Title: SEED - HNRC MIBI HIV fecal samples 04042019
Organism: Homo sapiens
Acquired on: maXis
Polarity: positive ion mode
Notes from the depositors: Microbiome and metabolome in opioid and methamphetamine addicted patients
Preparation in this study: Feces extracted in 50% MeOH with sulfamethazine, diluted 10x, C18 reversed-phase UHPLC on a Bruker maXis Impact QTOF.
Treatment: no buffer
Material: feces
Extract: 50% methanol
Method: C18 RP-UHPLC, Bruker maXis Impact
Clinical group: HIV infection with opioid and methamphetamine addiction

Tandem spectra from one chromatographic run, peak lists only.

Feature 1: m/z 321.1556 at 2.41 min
{"mz_values": [203.0935, 321.1577, 221.1017, 319.1644, 204.0963, 303.1452, 219.1124, 135.0674, 136.0732, 175.0992, 110.0695, 235.1187, 305.1560, 162.0930],
 "intensity_values": [1000, 860, 323, 244, 205, 161, 140, 140, 79, 76, 70, 67, 47, 46]}

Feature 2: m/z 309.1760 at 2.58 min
{"mz_values": [309.1806, 209.1286, 210.1312, 147.0919, 109.0780, 193.0970, 307.1671, 101.0611, 291.1557, 191.1169, 83.0504, 161.1084, 84.0814, 176.0553, 293.1681],
 "intensity_values": [1000, 792, 105, 96, 43, 38, 37, 36, 34, 33, 33, 30, 28, 28, 27]}

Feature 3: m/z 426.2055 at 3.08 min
{"mz_values": [156.0118, 241.1013, 136.0753, 157.0140, 108.0443, 158.0097, 180.1061, 91.0545, 84.0827, 129.1033, 406.1830, 130.0869, 243.1008],
 "intensity_values": [1000, 184, 119, 98, 94, 56, 45, 43, 39, 35, 34, 33, 30]}

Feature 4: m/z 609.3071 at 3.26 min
{"mz_values": [609.3074, 292.0953, 293.1000, 180.1007, 215.1415, 120.0818, 305.1844, 136.0738, 187.1120, 245.1150, 168.0650, 256.0900, 452.1806, 202.0793, 166.0859, 317.1580, 196.0958, 345.1356, 179.1145, 200.0572, 274.0921, 488.2485],
 "intensity_values": [1000, 156, 25, 22, 19, 16, 14, 14, 13, 13, 12, 12, 12, 12, 12, 11, 11, 11, 10, 10, 10, 10]}

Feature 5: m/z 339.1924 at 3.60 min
{"mz_values": [164.0709, 136.0752, 182.0824, 165.0746, 126.0912, 83.0863, 183.0844],
 "intensity_values": [1000, 307, 189, 74, 67, 43, 39]}

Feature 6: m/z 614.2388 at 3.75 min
{"mz_values": [611.3423, 470.2655, 345.1813, 486.2603, 612.3460, 471.2683, 346.1848, 487.2647, 156.0118, 180.1018, 440.2186, 142.0868, 472.2759, 166.0888, 488.2659, 611.8249, 260.1511, 416.1636, 593.3350, 84.0801],
 "intensity_values": [1000, 864, 605, 539, 482, 325, 168, 161, 81, 72, 72, 49, 48, 48, 45, 36, 36, 35, 34, 33]}

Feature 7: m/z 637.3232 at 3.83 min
{"mz_values": [344.1739, 343.1655, 637.3229, 345.1774, 469.2569, 512.2396, 470.2599, 510.2237, 513.2435],
 "intensity_values": [1000, 359, 307, 224, 157, 114, 54, 41, 37]}

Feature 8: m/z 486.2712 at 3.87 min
{"mz_values": [361.1883, 486.2706, 345.1455, 362.1901, 349.1387, 343.1777, 168.0664, 180.1010, 484.2868, 196.1067, 168.1013, 138.0927, 182.0834, 304.1205, 350.1420, 301.1546, 193.0975, 110.0722, 178.0914, 315.1742, 156.0781, 359.1954],
 "intensity_values": [1000, 249, 239, 200, 150, 110, 102, 88, 82, 73, 60, 57, 56, 54, 54, 49, 42, 40, 38, 35, 35, 33]}

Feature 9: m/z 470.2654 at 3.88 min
{"mz_values": [345.1806, 470.2652, 166.0862, 346.1849, 344.1734, 180.1028, 126.0908, 285.1605, 156.0758, 110.0704, 343.1627, 83.0864, 178.0867, 272.1493],
 "intensity_values": [1000, 361, 197, 196, 171, 95, 92, 69, 67, 64, 40, 36, 33, 33]}

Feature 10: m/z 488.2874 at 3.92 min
{"mz_values": [196.1086, 178.0991, 488.2869, 180.1029, 345.1461, 197.1103, 184.1084, 126.0929, 168.1031, 110.0699, 365.1449, 120.0812, 138.0929, 361.1878, 168.0684, 486.2071, 377.1366, 475.2690, 122.0972, 196.0785, 132.0821, 293.0925],
 "intensity_values": [1000, 242, 193, 172, 134, 133, 77, 73, 71, 63, 53, 52, 43, 42, 42, 41, 40, 40, 37, 37, 36, 36]}

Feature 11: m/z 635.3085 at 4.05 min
{"mz_values": [510.2238, 635.3080, 511.2278, 343.1289, 512.2309, 344.1312],
 "intensity_values": [1000, 348, 337, 246, 64, 56]}

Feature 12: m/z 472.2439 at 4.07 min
{"mz_values": [180.1024, 347.1609, 168.0659, 181.1057, 303.1717, 124.0768, 348.1642, 168.1025],
 "intensity_values": [1000, 161, 110, 104, 102, 55, 42, 40]}

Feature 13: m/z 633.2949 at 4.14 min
{"mz_values": [465.2866, 448.2602, 466.2896, 449.2632, 361.1918, 214.1192, 447.2755, 197.0928, 127.0507, 171.0952, 362.1951, 252.1754],
 "intensity_values": [1000, 933, 228, 228, 144, 126, 66, 53, 40, 39, 34, 30]}

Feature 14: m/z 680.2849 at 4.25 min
{"mz_values": [506.2332, 113.0589, 524.2471, 408.1964, 390.1906, 272.0604, 488.2214, 507.2358, 254.0496, 279.1716, 69.0340, 180.1027, 256.0664, 374.2040, 278.1620, 156.0106, 489.2273, 241.0993, 409.1954, 391.2172, 525.2466, 208.0955],
 "intensity_values": [1000, 782, 742, 464, 450, 421, 381, 367, 346, 333, 310, 310, 270, 240, 237, 220, 213, 196, 180, 173, 164, 160]}

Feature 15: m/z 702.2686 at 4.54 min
{"mz_values": [702.2684, 140.0685, 612.2325, 579.2835, 335.1983, 180.1036, 581.2979, 546.2266, 586.2172, 414.0824, 688.3788, 343.1653, 208.0975, 613.2382, 293.0248, 572.1997, 113.0595, 141.0739, 699.2599, 456.2046, 289.1178, 120.0812],
 "intensity_values": [1000, 89, 61, 47, 43, 34, 33, 31, 23, 20, 19, 18, 17, 17, 17, 17, 16, 15, 15, 15, 15, 14]}

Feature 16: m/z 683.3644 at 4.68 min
{"mz_values": [266.1032, 194.1189, 319.2042, 303.1705, 267.1057, 391.1865, 220.0981, 204.1028, 320.2085, 180.1025, 392.1907, 126.0920, 168.1035, 293.1856, 195.1213, 192.1011, 390.3009, 345.1833, 222.1115, 470.2652, 248.0919, 304.1766],
 "intensity_values": [1000, 418, 205, 198, 178, 153, 123, 103, 101, 82, 77, 73, 69, 55, 50, 46, 46, 44, 44, 38, 35, 34]}

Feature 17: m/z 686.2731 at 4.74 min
{"mz_values": [686.2723, 530.2308, 683.2651, 266.1050, 683.7662, 268.1193, 250.1075, 684.2650, 180.1008, 556.2141, 531.2359, 272.0591, 328.1169, 232.0989, 557.2145, 371.1592, 393.2005, 542.1626, 303.1690, 596.2355, 684.7595, 357.1827],
 "intensity_values": [1000, 41, 39, 26, 26, 23, 21, 21, 18, 18, 13, 10, 10, 8, 8, 8, 8, 8, 8, 7, 6, 6]}

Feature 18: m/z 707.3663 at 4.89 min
{"mz_values": [707.3652, 582.2822, 595.3519, 470.2644, 290.1045, 596.3524, 457.1962, 583.2872, 580.2683, 439.1899, 180.1030, 397.1795, 564.2730, 345.1823, 292.1164, 705.3522, 522.2665, 282.0907, 584.2849, 593.3311, 343.1610, 581.2685],
 "intensity_values": [1000, 348, 337, 196, 154, 143, 141, 130, 127, 118, 92, 89, 86, 85, 84, 63, 62, 61, 59, 56, 50, 50]}

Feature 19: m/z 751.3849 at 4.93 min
{"mz_values": [563.2861, 581.2958, 564.2885, 582.2995, 448.2585, 751.3829, 565.2946, 449.2636, 408.1943, 583.3053, 133.0873, 491.2694, 519.2953, 545.2733, 100.0745, 214.1185, 476.2149],
 "intensity_values": [1000, 603, 305, 234, 227, 109, 77, 66, 43, 42, 41, 38, 32, 32, 31, 31, 30]}

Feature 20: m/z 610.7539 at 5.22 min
{"mz_values": [98.0060, 304.1424, 448.2592, 509.2749, 171.0950, 465.2853, 140.0529, 260.1068, 449.2627, 510.2782, 127.0502, 491.2650, 466.2890, 606.2732, 214.1189, 361.1915, 116.0164, 197.0918, 607.2761, 172.0981, 393.1629, 545.2563],
 "intensity_values": [1000, 903, 801, 652, 625, 569, 416, 273, 245, 232, 205, 187, 181, 180, 174, 163, 153, 90, 79, 67, 66, 64]}

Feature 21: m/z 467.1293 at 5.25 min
{"mz_values": [467.1285, 147.0801, 267.1245, 191.0334, 381.0623, 242.0518, 251.0546, 363.0511, 98.9758, 260.0622, 200.0427, 158.9977, 180.1006, 148.0851, 117.0712, 119.0844, 159.0821, 465.2841, 382.0661, 215.0404, 429.2892, 447.2978],
 "intensity_values": [1000, 463, 393, 360, 296, 230, 210, 192, 191, 185, 143, 132, 120, 108, 79, 78, 77, 77, 71, 69, 67, 66]}

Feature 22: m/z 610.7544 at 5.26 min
{"mz_values": [194.1179, 98.0057, 171.0961, 304.1414, 448.2621, 260.1084, 140.0533, 509.2752, 319.2014, 465.2892, 195.1204, 510.2774, 466.2898, 116.0176, 362.1922, 449.2656, 217.9928, 223.0138, 607.2839, 214.1204, 361.1911, 491.2640],
 "intensity_values": [1000, 417, 301, 301, 229, 198, 193, 148, 142, 133, 120, 98, 85, 74, 72, 71, 66, 58, 47, 47, 40, 40]}

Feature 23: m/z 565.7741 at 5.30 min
{"mz_values": [180.1018, 273.1608, 291.1731, 448.2641, 275.1745, 440.1593, 181.1073, 156.0102, 563.3492, 545.2570, 98.0060, 408.1898, 122.0994, 292.1727, 527.3327, 136.1142, 150.0915, 158.0081, 140.0679, 126.0924, 113.0579, 131.0839],
 "intensity_values": [1000, 122, 117, 97, 96, 95, 93, 87, 87, 87, 66, 58, 52, 52, 52, 49, 49, 45, 44, 42, 41, 41]}

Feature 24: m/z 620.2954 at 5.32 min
{"mz_values": [315.1678, 202.0839, 327.1677, 540.0047, 228.0323, 316.1712, 464.2209, 313.1209, 148.0736, 113.0596, 477.9896, 203.0872, 328.1719, 558.0182, 69.0336, 393.9711, 475.9948, 465.2231, 455.9888],
 "intensity_values": [1000, 560, 293, 198, 172, 165, 156, 126, 117, 82, 70, 62, 61, 59, 49, 41, 40, 37, 37]}

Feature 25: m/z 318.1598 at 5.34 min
{"mz_values": [180.1015, 206.0491, 224.0603, 138.0913, 181.1040, 242.0676, 222.0426, 218.1886, 225.0635, 137.0583, 83.0841, 210.0423, 120.0816, 295.1377, 79.0547, 196.0632, 204.0325, 162.0878, 240.0552, 164.0376, 188.0340, 316.2643],
 "intensity_values": [1000, 739, 298, 137, 128, 123, 91, 84, 64, 57, 53, 51, 51, 50, 47, 46, 46, 45, 45, 44, 43, 43]}

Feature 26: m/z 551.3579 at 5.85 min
{"mz_values": [180.1022, 136.1124, 259.1814, 412.1908, 181.1060, 426.2754, 260.1829, 156.0106, 301.1899, 124.0773, 137.1155, 303.1726, 549.3727, 305.1853, 126.0910, 427.2773, 394.1788],
 "intensity_values": [1000, 518, 336, 117, 109, 107, 99, 96, 76, 55, 52, 49, 49, 41, 38, 37, 33]}

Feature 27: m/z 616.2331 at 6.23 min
{"mz_values": [616.2352, 551.2003, 540.0000, 551.7066, 464.1750, 558.0135, 486.1769, 455.9958, 477.9871, 393.9723, 113.0612, 464.6751, 69.0351, 207.0061, 538.2173, 475.9882, 173.0233, 530.7004, 415.9740, 351.9579, 473.1805, 109.0297],
 "intensity_values": [1000, 304, 258, 166, 124, 101, 99, 99, 87, 85, 81, 80, 77, 69, 66, 61, 61, 61, 60, 59, 58, 54]}

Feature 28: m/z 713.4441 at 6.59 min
{"mz_values": [713.4446],
 "intensity_values": [1000]}

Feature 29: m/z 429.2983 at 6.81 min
{"mz_values": [429.2978, 427.3328, 271.2086, 413.2429],
 "intensity_values": [1000, 582, 22, 18]}

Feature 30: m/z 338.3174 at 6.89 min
{"mz_values": [268.3003, 338.3163, 269.3053, 254.2811, 270.3093],
 "intensity_values": [1000, 511, 307, 53, 46]}

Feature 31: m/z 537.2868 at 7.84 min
{"mz_values": [537.2866, 509.2932, 497.2779, 510.2948, 498.2846, 437.2710, 522.2632, 441.2169, 508.2466, 438.2766, 422.2508, 523.2642, 142.0240, 494.2594, 435.2563, 479.2601, 449.2384, 511.3047, 436.2483, 442.2316],
 "intensity_values": [1000, 446, 247, 227, 98, 97, 78, 66, 59, 52, 49, 42, 27, 23, 21, 20, 19, 19, 18, 18]}

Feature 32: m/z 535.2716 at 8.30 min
{"mz_values": [535.2708, 507.2750, 447.2200, 435.2530, 508.2799, 434.2505, 506.2328, 355.0700, 433.1982, 461.2341, 164.0085, 509.2822, 448.2209, 436.2780, 267.0005, 285.0118, 128.9511, 448.2574, 463.2861, 449.2366, 120.9671, 223.0650],
 "intensity_values": [1000, 107, 59, 49, 40, 38, 32, 32, 30, 16, 12, 12, 11, 11, 11, 10, 10, 10, 10, 10, 10, 9]}

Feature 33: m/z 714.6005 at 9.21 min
{"mz_values": [696.5922, 697.5934, 694.5768, 255.2073, 698.5981, 711.5044, 695.5785, 128.0730, 539.4822, 284.8140],
 "intensity_values": [1000, 474, 183, 163, 143, 132, 127, 108, 107, 53]}

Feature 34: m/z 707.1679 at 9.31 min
{"mz_values": [707.1699, 184.8867, 524.4987, 223.0649, 357.0652, 356.0682, 297.0842],
 "intensity_values": [1000, 47, 45, 34, 33, 25, 22]}

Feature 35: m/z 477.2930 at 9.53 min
{"mz_values": [253.0432, 309.1053, 365.1691, 254.0465, 310.1131, 147.1164, 366.1688, 251.0448, 184.8895, 177.0100, 271.0595, 161.1317, 346.7895, 244.8480, 327.1117],
 "intensity_values": [1000, 806, 348, 169, 160, 105, 103, 74, 70, 63, 49, 48, 43, 41, 37]}

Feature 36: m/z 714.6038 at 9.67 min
{"mz_values": [696.5934, 697.5918, 416.3158, 341.2853, 548.4681, 128.0720, 323.2724, 698.5932, 243.2121, 694.5677, 100.0755, 284.8148, 216.9200, 342.2849, 699.6049, 76.0415, 417.3196, 184.8892, 247.2539, 695.5739],
 "intensity_values": [1000, 619, 419, 258, 136, 131, 110, 87, 72, 70, 68, 59, 55, 53, 53, 49, 49, 46, 45, 44]}

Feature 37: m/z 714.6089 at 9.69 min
{"mz_values": [696.5922, 697.5972, 538.5180, 128.0705, 556.5323, 698.5999, 184.8922, 416.3112, 255.2105, 284.2961, 694.5837, 266.2804, 159.1191, 352.8980, 323.2723],
 "intensity_values": [1000, 442, 282, 131, 131, 125, 74, 70, 62, 55, 50, 45, 42, 42, 39]}

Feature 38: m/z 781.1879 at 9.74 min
{"mz_values": [781.1880, 357.0692, 355.0684, 429.3286, 299.0635, 266.9979, 359.0291, 430.3352, 287.0083, 358.0628, 356.0672, 372.1063, 301.0636, 341.0149, 374.0908, 373.0909, 427.3117],
 "intensity_values": [1000, 60, 41, 34, 23, 23, 21, 20, 18, 18, 17, 16, 14, 14, 14, 13, 13]}

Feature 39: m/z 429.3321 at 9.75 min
{"mz_values": [429.3322, 165.0914, 427.2958, 184.8921, 177.0925, 123.1184],
 "intensity_values": [1000, 120, 26, 22, 20, 18]}

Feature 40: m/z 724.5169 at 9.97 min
{"mz_values": [724.5164, 721.4774, 685.4400, 218.0475],
 "intensity_values": [1000, 66, 58, 51]}

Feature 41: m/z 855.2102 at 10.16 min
{"mz_values": [855.2056, 355.0721, 357.0704, 356.0679, 431.0818, 223.0641, 371.1009, 297.0846, 358.0643, 281.0515, 374.1000, 341.0189, 373.0981, 359.0316, 285.0108, 360.0291, 267.0004, 372.0991, 852.5836, 299.0644, 224.0629, 430.0815],
 "intensity_values": [1000, 103, 84, 71, 54, 42, 35, 34, 33, 30, 30, 29, 28, 28, 27, 26, 25, 24, 22, 21, 20, 20]}

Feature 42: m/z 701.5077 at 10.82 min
{"mz_values": [701.5098, 419.2575, 420.2566, 226.9506, 90.9773, 680.5980, 158.9677, 524.8452],
 "intensity_values": [1000, 253, 103, 66, 53, 46, 44, 39]}

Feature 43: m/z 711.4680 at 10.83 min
{"mz_values": [675.4919, 676.4948, 653.5129, 80.9470, 654.5143, 677.4979, 419.2568, 709.1652, 158.9646, 696.5837],
 "intensity_values": [1000, 419, 218, 182, 117, 102, 96, 62, 56, 48]}

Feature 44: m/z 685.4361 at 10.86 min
{"mz_values": [685.4361],
 "intensity_values": [1000]}

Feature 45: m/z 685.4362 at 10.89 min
{"mz_values": [685.4359],
 "intensity_values": [1000]}

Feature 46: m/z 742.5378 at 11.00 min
{"mz_values": [742.5337, 460.2842, 461.2822, 216.9240, 701.5042, 90.9766, 158.9653, 740.5107, 460.2454, 226.9603],
 "intensity_values": [1000, 170, 95, 89, 80, 64, 57, 55, 54, 45]}

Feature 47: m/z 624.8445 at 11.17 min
{"mz_values": [622.0282, 623.0296, 540.0068, 558.0134, 477.9875, 226.9527, 475.9942],
 "intensity_values": [1000, 167, 147, 43, 42, 36, 30]}

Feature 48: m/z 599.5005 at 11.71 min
{"mz_values": [599.5004, 226.9512, 158.9651, 303.2315, 319.2654, 90.9767, 320.2634, 269.0003],
 "intensity_values": [1000, 228, 72, 50, 43, 40, 28, 26]}

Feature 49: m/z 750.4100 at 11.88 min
{"mz_values": [709.3800, 710.3840, 711.3823, 712.3841, 226.9524, 693.3478, 713.3926, 710.3108],
 "intensity_values": [1000, 507, 498, 201, 63, 46, 32, 31]}

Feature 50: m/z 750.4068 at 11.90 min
{"mz_values": [709.3799, 710.3827, 711.3799, 712.3807, 226.9511, 90.9765, 713.3804, 693.3479],
 "intensity_values": [1000, 648, 520, 171, 80, 73, 62, 37]}

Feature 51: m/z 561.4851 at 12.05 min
{"mz_values": [559.5179, 561.4841, 158.9650, 90.9775, 559.4431, 226.9521, 559.3984],
 "intensity_values": [1000, 225, 90, 78, 53, 52, 51]}
